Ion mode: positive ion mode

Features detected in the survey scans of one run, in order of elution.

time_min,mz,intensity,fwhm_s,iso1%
14.01,487.342,3.4e1,9,-
14.01,425.259,3.1e1,5,-
14.02,673.274,4.8e1,8,-
14.02,753.485,4.4e1,8,-
14.02,584.420,3.6e1,5,-
14.03,621.258,8.4e1,25,60
14.03,614.471,4.8e1,8,-
14.04,335.145,5.8e1,17,-
14.04,754.472,5.0e1,8,-
14.04,489.348,4.7e1,15,-
14.05,632.385,6.4e1,5,-
14.05,703.281,4.9e1,8,-
14.05,392.268,4.7e1,12,-
14.05,712.444,4.6e1,10,-
14.05,669.262,3.8e1,3,-
14.05,620.252,3.2e1,5,-
14.06,759.443,8.0e1,13,-
14.06,627.449,5.7e1,13,56
14.06,623.275,5.5e1,10,-
14.06,672.290,4.8e1,11,-
14.06,732.552,4.1e1,14,-
14.07,761.467,8.0e1,16,-
14.07,570.437,3.2e1,3,-
14.07,875.490,3.1e1,4,-
14.08,279.224,1.3e2,16,-
14.08,665.395,7.1e1,32,-
14.08,622.271,5.1e1,5,-
14.08,772.466,4.8e1,9,-
14.09,777.465,5.1e1,9,-
14.10,623.370,7.5e1,10,-
14.10,650.401,7.4e1,11,-
14.10,140.993,5.7e1,12,-
14.10,419.198,5.2e1,8,42
14.10,640.278,4.6e1,7,-
14.10,648.393,3.9e1,9,-
14.10,513.734,3.7e1,6,95
14.10,803.480,3.0e1,3,-
14.11,752.490,7.0e1,10,38
14.11,623.380,5.7e1,5,-
14.11,663.393,5.2e1,4,-
14.11,826.515,4.1e1,10,-
14.11,469.270,9.7e1,28,-
14.11,419.192,4.0e1,18,-
14.11,609.439,3.8e1,9,-
14.11,470.264,3.7e1,4,-
14.12,461.314,9.8e1,17,30
14.12,1007.539,4.8e1,22,71
14.12,623.267,3.4e1,8,-
14.12,851.406,3.1e1,4,-
14.13,673.412,1.2e2,16,-
14.13,149.022,7.4e1,16,-
14.13,355.277,6.5e1,20,-
14.13,435.282,6.2e1,8,-
14.13,737.313,3.5e1,4,-
14.14,635.409,1.2e2,16,-
14.14,654.402,5.0e1,11,-
14.14,691.400,3.9e1,4,-
14.14,732.542,3.8e1,5,-
14.14,300.201,3.0e1,3,-
14.14,221.147,3.0e1,6,-
14.15,181.118,6.7e1,7,-
14.15,613.380,5.9e1,7,-
14.15,337.266,4.2e1,11,-
14.15,547.378,3.9e1,10,-
14.16,343.218,8.6e1,15,-
14.16,587.393,6.0e1,10,56
14.16,529.377,5.5e1,12,-
14.16,651.405,5.4e1,12,49
14.16,411.239,4.8e1,6,-
14.16,281.182,4.1e1,10,-
14.16,359.219,3.7e1,3,-
14.16,274.185,3.3e1,3,-
14.16,656.401,3.2e1,3,-
14.16,673.297,6.5e1,3,51
14.16,687.299,5.2e1,7,-
14.16,658.323,4.4e1,3,-
14.16,602.140,4.3e1,4,-
14.16,508.348,4.2e1,11,-
14.16,283.196,3.9e1,5,-
14.16,369.228,3.7e1,5,-
14.16,337.142,3.4e1,14,-
14.16,547.368,3.2e1,5,-
14.16,643.450,3.1e1,4,-
14.17,631.387,1.3e2,17,-
14.17,780.532,1.3e2,17,-
14.17,365.238,9.1e1,15,-
14.17,418.194,7.9e1,22,-
14.17,140.988,6.6e1,6,-
14.17,347.228,6.6e1,6,-
14.17,391.268,5.4e1,14,-
14.17,273.176,5.1e1,7,-
14.17,263.230,4.0e1,9,-
14.17,385.243,3.7e1,7,-
14.17,641.439,3.2e1,3,-
14.18,384.251,9.3e1,15,-
14.18,645.391,8.1e1,16,-
14.18,743.459,8.0e1,22,54
14.18,603.146,4.7e1,4,-
14.18,688.403,4.4e1,4,-
14.18,837.406,4.0e1,9,72
14.18,670.397,3.1e1,9,-
14.19,619.416,1.2e2,15,-
14.19,796.508,9.0e1,20,-
14.19,663.403,7.3e1,10,-
14.19,435.276,6.7e1,12,-
14.19,655.392,6.2e1,4,-
14.19,579.370,5.0e1,6,-
14.19,415.237,3.6e1,6,-
14.19,882.404,3.4e1,5,-
14.19,400.248,3.4e1,4,-
14.19,367.131,3.2e1,12,-
14.20,501.347,1.2e2,16,-
14.20,299.191,9.0e1,10,-
14.20,233.148,6.7e1,11,-
14.20,489.342,4.7e1,10,-
14.20,752.500,4.4e1,8,-
14.20,418.693,3.7e1,17,-
14.21,566.399,1.2e2,11,-
14.21,835.401,7.1e1,6,71
14.21,355.272,6.6e1,12,-
14.21,881.411,6.2e1,15,-
14.21,816.433,3.4e1,6,-
14.21,564.373,3.3e1,4,-
14.21,393.254,3.2e1,8,-
14.21,613.476,3.1e1,12,-
14.22,632.396,1.1e2,11,-
14.22,315.187,7.2e1,18,-
14.22,614.388,6.3e1,9,-
14.22,674.409,5.4e1,11,-
14.22,636.407,4.7e1,10,-
14.22,647.388,4.3e1,4,-
14.22,586.413,4.2e1,3,-
14.22,851.394,3.9e1,11,-
14.22,333.203,3.3e1,4,-
14.22,833.412,6.4e1,6,60
14.22,659.342,5.0e1,14,-
14.22,660.413,4.7e1,12,-
14.22,797.510,4.6e1,21,-
14.22,664.404,4.4e1,10,-
14.22,658.341,4.0e1,4,-
14.22,639.392,3.9e1,5,-
14.22,991.544,3.7e1,9,-
14.22,580.383,3.2e1,6,-
14.23,291.189,1.1e2,14,-
14.23,813.506,7.4e1,10,-
14.23,233.150,7.1e1,8,-
14.23,802.467,7.1e1,16,-
14.23,513.231,6.4e1,22,-
14.23,409.261,6.2e1,11,39
14.23,833.424,6.1e1,22,-
14.23,167.103,5.9e1,13,-
14.23,181.119,5.8e1,3,-
14.23,251.159,4.8e1,9,-
14.23,502.352,4.4e1,6,-
14.23,407.248,3.4e1,7,-
14.23,366.240,3.4e1,8,-
14.24,318.207,5.4e1,12,-
14.24,517.354,4.1e1,5,-
14.24,417.261,4.0e1,7,-
14.24,819.461,3.9e1,3,-
14.24,341.202,3.1e1,8,-
14.25,649.398,1.3e2,25,61
14.25,835.411,6.7e1,5,53
14.25,513.237,5.4e1,9,-
14.25,382.239,4.9e1,6,-
14.25,359.214,4.1e1,10,-
14.25,640.270,3.5e1,4,-
14.26,395.243,5.9e1,3,-
14.26,563.379,5.7e1,8,-
14.26,613.467,4.4e1,4,-
14.26,688.409,3.9e1,6,-
14.26,641.429,3.8e1,9,-
14.26,639.404,3.8e1,3,-
14.26,333.196,3.7e1,6,-
14.26,475.331,3.5e1,9,-
14.26,300.200,3.4e1,6,-
14.26,470.272,3.2e1,6,-
14.26,101.964,3.1e1,12,-
14.27,487.335,9.3e1,16,35
14.27,613.383,6.1e1,8,-
14.27,661.406,4.7e1,10,-
14.27,316.196,5.0e1,17,-
14.27,377.221,4.9e1,9,-
14.27,307.208,3.9e1,4,-
14.27,687.288,3.9e1,5,-
14.27,398.238,3.1e1,3,-
14.27,733.547,3.0e1,9,-
14.28,780.535,1.3e2,21,40
14.28,632.393,9.4e1,8,-
14.28,399.247,8.5e1,7,-
14.29,574.390,7.6e1,17,-
14.29,411.237,6.0e1,9,-
14.30,138.976,6.3e1,33,-
14.30,674.426,4.3e1,6,-
14.31,640.276,5.2e1,6,-
14.32,650.409,7.4e1,6,56
14.32,395.251,5.6e1,5,-
14.32,382.243,5.1e1,7,-
14.32,835.400,4.8e1,3,-
14.32,186.979,3.8e1,20,-
14.32,588.399,3.6e1,4,-
14.33,587.400,5.3e1,7,-
14.33,736.469,4.4e1,13,-
14.33,517.349,4.2e1,10,-
14.33,415.236,3.8e1,3,-
14.33,407.254,3.5e1,4,-
14.33,648.387,3.4e1,7,-
14.33,186.975,3.3e1,5,-
14.33,398.232,4.5e1,4,-
14.34,802.475,5.8e1,12,-
14.34,687.277,3.5e1,5,-
14.34,223.986,3.1e1,17,-
14.35,818.468,6.0e1,9,-
14.35,140.987,5.0e1,6,-
14.35,799.448,4.8e1,4,-
14.35,687.266,4.6e1,11,-
14.36,638.258,3.2e1,3,-
14.37,800.482,7.2e1,8,-
14.37,732.547,4.5e1,16,-
14.37,718.426,3.3e1,4,-
14.38,752.481,8.6e1,15,-
14.38,799.459,5.4e1,3,-
14.38,718.437,4.1e1,11,43
14.38,637.264,3.2e1,8,-
14.39,607.285,4.5e1,7,-
14.39,619.418,3.8e1,2,-
14.40,328.256,3.1e1,6,-
14.41,712.449,5.9e1,4,-
14.41,889.512,3.4e1,10,-
14.42,515.356,5.2e1,12,-
14.43,671.279,7.5e1,14,-
14.43,181.115,3.8e1,5,-
14.43,613.459,3.7e1,5,-
14.43,726.457,4.4e1,10,-
14.44,149.021,7.7e1,61,-
14.44,284.907,3.5e1,11,-
14.45,753.486,4.1e1,11,-
14.47,638.427,6.3e1,13,-
14.48,797.505,3.2e1,12,-
14.49,622.269,6.1e1,12,-
14.49,687.283,4.4e1,12,-
14.49,670.282,3.7e1,5,-
14.49,703.262,3.7e1,6,-
14.49,713.443,3.3e1,8,-
14.49,714.470,3.2e1,2,-
14.49,620.252,8.7e1,12,-
14.49,184.983,6.5e1,12,-
14.49,140.989,5.6e1,7,-
14.49,391.276,4.3e1,13,-
14.50,177.052,6.8e1,10,-
14.50,761.468,3.6e1,7,-
14.50,639.415,3.5e1,6,-
14.50,703.283,3.5e1,8,-
14.50,257.259,3.5e1,3,-
14.50,418.695,3.3e1,17,-
14.50,223.982,3.2e1,9,-
14.50,738.486,3.2e1,11,-
14.51,800.461,1.2e2,9,-
14.51,815.429,4.8e1,5,-
14.52,637.252,9.4e1,6,-
14.52,759.449,4.9e1,17,-
14.52,607.273,4.5e1,12,-
14.52,813.494,3.4e1,7,-
14.53,817.452,1.1e2,18,-
14.53,794.491,9.1e1,9,-
14.53,177.051,7.4e1,138,-
14.53,417.185,6.3e1,7,56
14.53,636.247,3.9e1,11,-
14.53,650.412,3.2e1,7,-
14.53,758.435,3.2e1,3,-
14.53,777.460,3.1e1,3,-
14.54,637.257,9.4e1,13,48
14.54,418.193,6.5e1,8,-
14.54,826.500,5.8e1,5,68
14.54,761.458,4.1e1,9,-
14.54,784.470,7.9e1,4,-
14.54,736.485,4.3e1,7,-
14.55,795.490,5.8e1,10,-
14.56,583.406,1.3e2,10,-
14.56,802.463,5.9e1,14,-
14.56,818.465,5.3e1,5,-
14.57,582.394,6.1e1,4,-
14.57,795.501,5.6e1,5,-
14.57,557.388,4.1e1,4,-
14.57,627.443,3.3e1,10,-
14.57,558.382,3.0e1,6,-
14.58,383.247,6.2e1,6,-
14.58,625.434,6.2e1,19,-
14.58,367.255,5.1e1,5,-
14.58,650.400,3.8e1,10,-
14.58,419.197,3.0e1,9,-
14.59,581.396,9.6e1,11,-
14.59,584.411,9.5e1,12,-
14.59,784.459,8.1e1,4,-
14.59,656.416,8.1e1,7,-
14.59,382.237,5.5e1,7,-
14.59,631.384,5.4e1,21,-
14.59,315.187,4.8e1,9,-
14.59,365.238,4.0e1,8,-
14.59,415.240,3.2e1,7,-
14.60,634.405,1.0e2,10,54
14.60,639.401,6.3e1,7,-
14.60,399.244,4.0e1,6,-
14.60,512.230,3.7e1,18,49
14.60,602.421,8.1e1,8,-
14.60,632.386,4.8e1,5,-
14.60,349.198,4.5e1,4,-
14.60,650.398,3.6e1,10,-
14.60,366.241,3.6e1,6,-
14.60,299.193,3.2e1,8,-
14.61,602.412,7.5e1,12,-
14.61,317.206,5.9e1,10,-
14.61,673.424,4.1e1,10,-
14.62,619.408,7.3e1,8,-
14.62,812.501,6.6e1,5,-
14.62,557.382,5.1e1,5,-
14.62,573.383,3.2e1,10,-
14.63,657.423,4.5e1,10,-
14.63,501.341,4.5e1,8,-
14.63,736.476,4.3e1,10,-
14.64,818.451,4.6e1,12,-
14.64,815.416,3.3e1,2,-
14.64,451.284,3.1e1,4,-
14.65,813.508,3.4e1,15,-
14.65,635.409,4.9e1,4,-
14.66,263.176,8.5e1,4,-
14.66,382.242,4.1e1,4,-
14.66,349.192,3.0e1,5,-
14.67,264.534,1.2e2,9,-
14.67,389.177,5.9e1,9,-
14.67,632.398,4.6e1,17,-
14.67,543.379,3.3e1,4,-
14.67,722.435,3.2e1,5,-
14.67,647.381,3.0e1,10,-
14.68,721.441,7.2e1,6,-
14.68,655.385,4.2e1,11,-
14.68,223.177,3.5e1,6,-
14.69,634.412,6.8e1,5,-
14.69,497.304,5.1e1,4,-
14.69,607.283,4.5e1,5,-
14.69,184.985,3.8e1,3,-
14.69,703.424,3.4e1,8,-
14.69,487.342,3.3e1,8,-
14.69,703.264,3.3e1,6,-
14.69,295.247,3.0e1,5,-
14.70,738.472,7.4e1,14,-
14.70,752.482,5.8e1,19,-
14.70,293.228,5.6e1,4,-
14.70,672.403,4.7e1,17,-
14.70,391.276,3.3e1,4,-
14.71,626.260,7.1e1,11,-
14.71,812.509,4.7e1,6,-
14.71,625.426,4.3e1,8,-
14.71,294.239,4.3e1,12,-
14.71,560.388,8.3e1,7,-
14.71,761.443,4.2e1,6,-
14.72,759.420,8.0e1,6,-
14.72,328.243,6.6e1,7,-
14.72,665.395,3.7e1,7,-
14.72,989.520,3.6e1,6,-
14.73,264.189,1.3e2,11,-
14.73,627.268,8.2e1,10,-
14.73,264.861,7.6e1,9,-
14.73,140.991,4.2e1,8,-
14.73,311.240,4.1e1,7,-
14.73,417.192,3.7e1,6,-
14.74,745.431,5.6e1,7,-
14.74,721.436,5.4e1,6,-
14.74,815.424,4.9e1,6,-
14.74,989.536,4.3e1,14,-
14.74,712.433,3.6e1,20,-
14.75,794.491,1.0e2,10,-
14.75,654.288,5.6e1,7,-
14.75,311.235,3.8e1,5,-
14.75,819.453,3.7e1,4,-
14.75,236.159,3.4e1,8,-
14.76,800.451,1.1e2,8,-
14.76,598.404,5.9e1,5,-
14.76,687.288,8.2e1,7,37
14.76,685.273,5.3e1,4,-
14.76,815.414,4.1e1,4,-
14.76,760.421,4.1e1,6,-
14.77,675.277,4.6e1,6,-
14.77,686.268,4.4e1,5,-
14.78,655.278,8.5e1,8,-
14.78,328.243,5.1e1,4,-
14.78,658.284,4.3e1,10,-
14.78,606.256,3.4e1,5,-
14.78,739.472,3.4e1,3,-
14.78,819.469,3.4e1,10,-
14.79,650.408,3.7e1,3,-
14.79,689.272,3.4e1,10,-
14.80,641.281,3.7e1,8,-
14.81,703.281,5.3e1,10,-
14.81,382.242,4.4e1,10,-
14.81,671.265,3.8e1,4,-
14.82,270.275,1.1e2,10,-
14.82,317.201,5.4e1,10,-
14.82,315.189,4.1e1,14,-
14.83,383.250,5.6e1,7,-
